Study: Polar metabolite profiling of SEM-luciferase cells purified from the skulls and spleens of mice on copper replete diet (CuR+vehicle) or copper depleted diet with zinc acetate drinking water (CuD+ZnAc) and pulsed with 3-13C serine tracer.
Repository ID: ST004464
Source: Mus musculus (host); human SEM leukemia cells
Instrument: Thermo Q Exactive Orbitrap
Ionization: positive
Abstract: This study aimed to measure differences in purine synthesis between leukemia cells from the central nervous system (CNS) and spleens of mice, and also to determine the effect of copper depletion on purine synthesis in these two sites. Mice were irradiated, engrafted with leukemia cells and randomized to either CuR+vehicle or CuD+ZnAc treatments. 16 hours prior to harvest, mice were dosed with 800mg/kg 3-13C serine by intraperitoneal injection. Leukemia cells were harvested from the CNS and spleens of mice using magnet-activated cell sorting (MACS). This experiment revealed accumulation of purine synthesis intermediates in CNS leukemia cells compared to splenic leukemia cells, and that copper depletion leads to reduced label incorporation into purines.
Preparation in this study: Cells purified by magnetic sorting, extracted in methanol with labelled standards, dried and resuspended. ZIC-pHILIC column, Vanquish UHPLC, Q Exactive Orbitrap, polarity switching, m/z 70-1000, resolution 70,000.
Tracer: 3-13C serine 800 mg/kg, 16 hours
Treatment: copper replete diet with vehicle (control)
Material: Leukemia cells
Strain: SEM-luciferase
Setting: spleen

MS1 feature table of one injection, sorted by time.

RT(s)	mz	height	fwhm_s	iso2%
656	207.016	1.7e5	55	-
656	665.431	1.4e5	29	-
656	177.086	1.1e5	18	-
656	106.086	1.0e5	10	-
656	290.231	1.0e5	18	-
657	351.052	1.8e5	8	-
657	320.095	1.4e5	9	-
657	333.031	1.2e5	18	-
657	120.080	1.1e5	14	-
657	844.408	1.1e5	22	-
657	282.123	1.0e5	14	-
657	189.195	1.0e5	20	-
658	617.789	6.9e5	27	-
658	705.906	5.5e5	28	-
658	988.090	2.6e5	27	-
658	449.311	1.6e5	53	-
658	324.203	1.3e5	29	-
658	167.081	1.3e5	39	-
658	353.308	1.2e5	16	-
658	506.224	1.1e5	32	-
658	142.141	1.1e5	21	-
658	433.305	1.0e5	8	-
658	216.193	1.0e5	21	-
658	424.066	9.7e4	16	-
659	706.336	6.7e5	15	-
659	333.044	2.8e5	28	-
659	988.490	2.3e5	22	-
659	230.959	2.0e5	17	-
659	708.453	1.5e5	68	-
659	172.060	1.4e5	10	-
659	948.685	1.4e5	14	-
659	123.080	1.3e5	20	-
659	196.096	9.6e4	27	-
660	484.247	9.4e5	15	-
660	208.980	5.0e5	16	-
660	204.025	1.4e5	12	-
660	245.188	1.4e5	82	-
660	135.080	1.3e5	10	-
660	342.087	1.1e5	18	-
660	102.091	1.1e5	10	-
660	789.587	1.0e5	12	-
660	420.296	9.9e4	9	-
662	617.914	1.0e6	25	-
662	262.132	5.1e5	13	-
662	363.134	2.7e5	13	-
662	823.564	2.6e5	21	-
662	457.294	1.3e5	30	-
663	425.984	1.3e6	15	-
663	618.291	6.8e5	20	-
663	140.994	6.7e5	15	-
663	350.139	5.4e5	13	-
663	290.136	5.2e5	14	-
663	302.232	3.3e5	277	-
663	431.359	3.3e5	114	-
663	705.762	2.6e5	37	-
663	766.899	2.4e5	8	-
663	343.037	1.7e5	15	-
663	184.066	1.5e5	32	-
663	560.093	1.4e5	10	-
663	211.069	1.4e5	22	-
663	208.168	1.4e5	28	-
663	143.081	1.2e5	47	-
664	284.043	1.3e6	16	-
664	327.066	7.4e5	15	-
664	706.049	6.6e5	25	-
664	382.010	5.6e5	15	-
664	263.080	3.7e5	13	-
664	545.011	3.3e5	10	-
664	618.416	2.9e5	24	-
664	266.035	1.8e5	18	-
664	447.963	1.4e5	13	-
665	706.622	2.6e5	38	-
665	823.898	1.8e5	31	-
665	824.064	1.8e5	7	-
665	174.039	1.3e5	13	-
665	462.168	1.0e5	10	-
666	823.731	2.7e5	24	-
666	988.290	2.0e5	39	-
666	185.989	1.3e5	40	-
667	133.079	1.1e5	12	-
669	234.072	1.3e5	42	-
670	192.049	4.8e5	14	-
670	830.392	1.4e5	9	-
670	76.075	1.0e5	31	-
671	269.099	3.6e5	166	-
671	206.150	3.3e5	36	-
671	708.481	3.2e5	22	-
671	249.065	3.0e5	13	-
671	712.116	1.1e5	8	-
671	247.082	1.1e5	42	-
672	340.064	3.0e5	12	-
672	419.059	1.4e5	32	-
672	203.061	1.1e5	10	-
672	243.037	9.7e4	16	-
673	291.073	3.4e5	13	-
673	313.052	2.2e5	9	-
673	290.088	1.9e5	15	-
673	489.950	1.2e5	10	-
673	160.096	1.1e5	13	-
673	141.065	1.0e5	22	-
